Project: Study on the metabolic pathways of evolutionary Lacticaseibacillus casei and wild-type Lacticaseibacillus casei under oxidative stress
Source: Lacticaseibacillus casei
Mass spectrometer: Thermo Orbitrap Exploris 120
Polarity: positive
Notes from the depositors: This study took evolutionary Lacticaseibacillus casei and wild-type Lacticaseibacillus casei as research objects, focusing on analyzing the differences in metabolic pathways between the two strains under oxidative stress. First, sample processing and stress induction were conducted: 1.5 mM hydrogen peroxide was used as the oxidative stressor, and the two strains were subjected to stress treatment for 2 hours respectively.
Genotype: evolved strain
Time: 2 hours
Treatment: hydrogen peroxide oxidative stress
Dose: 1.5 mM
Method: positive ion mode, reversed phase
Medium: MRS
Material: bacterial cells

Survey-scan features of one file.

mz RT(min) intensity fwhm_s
216.0630 0.61 3.7e6 2
137.5972 0.61 3.4e6 2
277.1393 0.61 3.2e6 3
243.1448 0.61 2.4e6 1
321.1404 0.61 2.3e6 2
91.0520 0.61 2.2e6 2
325.1604 0.61 2.1e6 2
163.0714 0.61 2.1e6 2
132.0655 0.62 1.3e7 2
268.1026 0.62 1.3e7 2
295.1135 0.62 1.0e7 2
184.0726 0.62 6.8e6 3
116.0342 0.62 5.1e6 3
112.0505 0.62 3.7e6 2
207.0974 0.62 3.6e6 3
221.0767 0.62 2.4e6 2
105.0677 0.62 1.9e6 2
115.0865 0.62 1.3e7 1
191.0661 0.62 7.3e6 3
203.1501 0.62 5.7e6 2
216.0865 0.62 3.2e6 2
814.2818 0.62 2.9e6 1
248.1127 0.63 1.3e7 2
189.0869 0.63 1.1e7 2
91.0582 0.63 1.1e7 1
177.0869 0.63 8.4e6 2
88.0755 0.63 6.5e6 1
159.0763 0.63 5.7e6 2
74.0237 0.63 4.8e6 3
248.0875 0.63 3.7e6 3
75.0263 0.63 3.2e6 2
253.0929 0.63 3.2e6 2
149.0266 0.63 3.1e6 2
401.1235 0.63 2.9e6 2
230.1497 0.63 2.4e6 2
338.1558 0.63 2.2e6 2
238.1164 0.63 2.1e6 3
149.0575 0.63 2.0e6 2
88.0393 0.63 7.9e6 3
230.1134 0.63 7.0e6 2
652.2292 0.63 4.2e6 2
186.6156 0.63 3.9e6 2
247.1400 0.63 3.3e6 2
239.1137 0.63 2.4e6 2
594.2241 0.63 2.2e6 2
278.0871 0.63 2.1e6 2
376.1460 0.63 2.0e6 3
270.1185 0.63 1.9e6 2
325.1129 0.63 8.7e6 3
292.1025 0.63 8.6e6 3
264.1076 0.63 7.3e6 3
244.1403 0.63 7.2e6 2
229.1294 0.63 6.6e6 2
231.6226 0.63 4.6e6 3
193.6234 0.63 4.1e6 3
282.0870 0.63 3.8e6 3
527.1582 0.63 3.8e6 4
221.1131 0.63 3.7e6 2
97.0284 0.63 2.2e6 4
414.0454 0.63 2.1e6 4
193.6109 0.63 1.9e6 3
88.0757 0.64 1.1e7 2
235.0924 0.64 9.9e6 3
203.1025 0.64 9.8e6 2
490.1766 0.64 9.0e6 3
187.0712 0.64 5.6e6 3
372.2241 0.64 3.8e6 2
127.0389 0.64 3.6e6 4
271.1511 0.64 3.1e6 2
339.1397 0.64 2.6e6 3
386.2394 0.64 2.0e6 2
127.0502 0.64 1.9e6 2
70.0651 0.64 1.4e7 1
390.1619 0.64 7.2e6 3
279.0474 0.64 7.1e6 2
324.0590 0.64 7.1e6 2
432.1710 0.64 6.2e6 3
367.1349 0.64 6.1e6 2
85.0284 0.64 5.8e6 4
225.0157 0.64 5.4e6 2
441.1003 0.64 4.4e6 3
603.1532 0.64 4.4e6 3
219.0474 0.64 4.3e6 3
547.1978 0.64 3.6e6 2
259.1707 0.64 3.4e6 2
353.1667 0.64 3.1e6 2
476.1610 0.64 3.0e6 3
290.0756 0.64 3.0e6 3
527.9128 0.64 2.7e6 3
236.1127 0.64 2.7e6 2
462.1815 0.64 2.7e6 3
163.0600 0.64 2.6e6 3
294.6403 0.64 2.5e6 2
462.2376 0.64 2.3e6 3
551.2312 0.64 2.2e6 1
306.0485 0.65 9.8e6 2
208.6161 0.65 7.9e6 2
489.1925 0.65 7.5e6 2
309.1293 0.65 6.5e6 5
138.0550 0.65 4.7e6 2
336.1402 0.65 4.7e6 3
207.6209 0.65 3.0e6 2
146.1175 0.65 2.5e6 2
277.1504 0.65 2.2e6 2
312.1288 0.65 2.0e6 2
178.0709 0.65 1.9e6 4
184.0638 0.65 1.9e6 2
219.0974 0.65 1.1e7 2
292.1138 0.65 8.2e6 3
145.0495 0.65 4.9e6 5
218.1233 0.65 3.8e6 3
416.2253 0.65 3.7e6 2
377.1303 0.65 3.3e6 3
356.0758 0.65 3.2e6 4
136.0426 0.65 3.0e6 2
458.1868 0.65 2.3e6 2
448.1667 0.65 2.2e6 5
190.1186 0.65 2.1e6 2
206.1517 0.65 2.0e6 3
161.0920 0.65 1.9e6 3
249.1080 0.66 1.0e7 2
191.1025 0.66 6.2e6 3
261.1556 0.66 5.7e6 3
360.1501 0.66 3.1e6 3
140.0107 0.66 2.2e6 3
117.0678 0.66 2.0e6 2
329.1567 0.66 1.2e7 2
344.1009 0.66 5.1e6 2
380.6770 0.66 3.7e6 2
134.1175 0.66 3.6e6 2
332.1560 0.66 3.2e6 2
234.1081 0.66 2.9e6 5
198.0874 0.66 2.8e6 2
319.1246 0.66 2.7e6 4
429.9352 0.66 2.6e6 4
277.1030 0.67 5.7e6 2
251.1137 0.67 3.8e6 2
233.0631 0.67 3.5e6 3
255.1450 0.67 6.1e6 2
263.0873 0.67 4.7e6 3
145.0608 0.67 3.2e6 2
126.0662 0.67 2.4e6 2
155.5917 0.67 2.4e6 2
285.1669 0.67 2.2e6 2
260.1968 0.68 1.1e7 3
319.1613 0.68 1.0e7 3
272.1353 0.68 9.0e6 2
263.1060 0.68 8.9e6 2
101.0597 0.68 4.0e6 1
131.1179 0.68 3.8e6 1
74.0965 0.68 3.6e6 1
278.1346 0.68 3.2e6 3
216.0978 0.68 3.1e6 2
339.1274 0.68 2.8e6 1
291.9069 0.68 2.3e6 2
131.1031 0.68 2.2e6 3
298.1014 0.68 1.9e6 1
130.6021 0.68 1.4e7 2
100.5915 0.68 1.0e7 1
209.0921 0.68 5.7e6 1
232.1293 0.68 4.9e6 2
156.0767 0.68 4.5e6 7
373.9248 0.68 4.4e6 1
498.2310 0.68 4.3e6 1
123.5942 0.68 2.6e6 2
366.6672 0.68 2.5e6 2
204.0866 0.68 2.2e6 5
420.1973 0.68 2.2e6 1
73.5319 0.68 1.9e6 6
112.0506 0.69 1.2e7 2
275.1349 0.69 1.1e7 2
375.1511 0.69 1.1e7 2
400.2304 0.69 1.1e7 2
238.6178 0.69 1.1e7 1
416.1959 0.69 1.1e7 1
135.0841 0.69 1.0e7 2
269.1608 0.69 8.9e6 2
212.1045 0.69 8.1e6 1
318.1299 0.69 7.3e6 2
272.1717 0.69 5.5e6 2
306.1295 0.69 5.3e6 2
144.1019 0.69 5.1e6 2
374.1768 0.69 4.5e6 1
329.1933 0.69 4.2e6 2
146.0812 0.69 3.4e6 3
305.1456 0.69 3.2e6 2
143.0815 0.69 2.9e6 4
178.1074 0.69 2.9e6 1
254.0870 0.69 2.5e6 1
320.1090 0.69 2.3e6 2
166.1081 0.69 2.2e6 1
361.2079 0.69 2.2e6 3
438.1719 0.69 2.2e6 3
301.6484 0.69 2.1e6 1
388.6623 0.69 2.0e6 1
242.1499 0.69 1.4e7 2
436.7148 0.69 1.2e7 2
262.1034 0.69 1.0e7 2
363.1512 0.69 7.7e6 2
248.1242 0.69 7.1e6 3
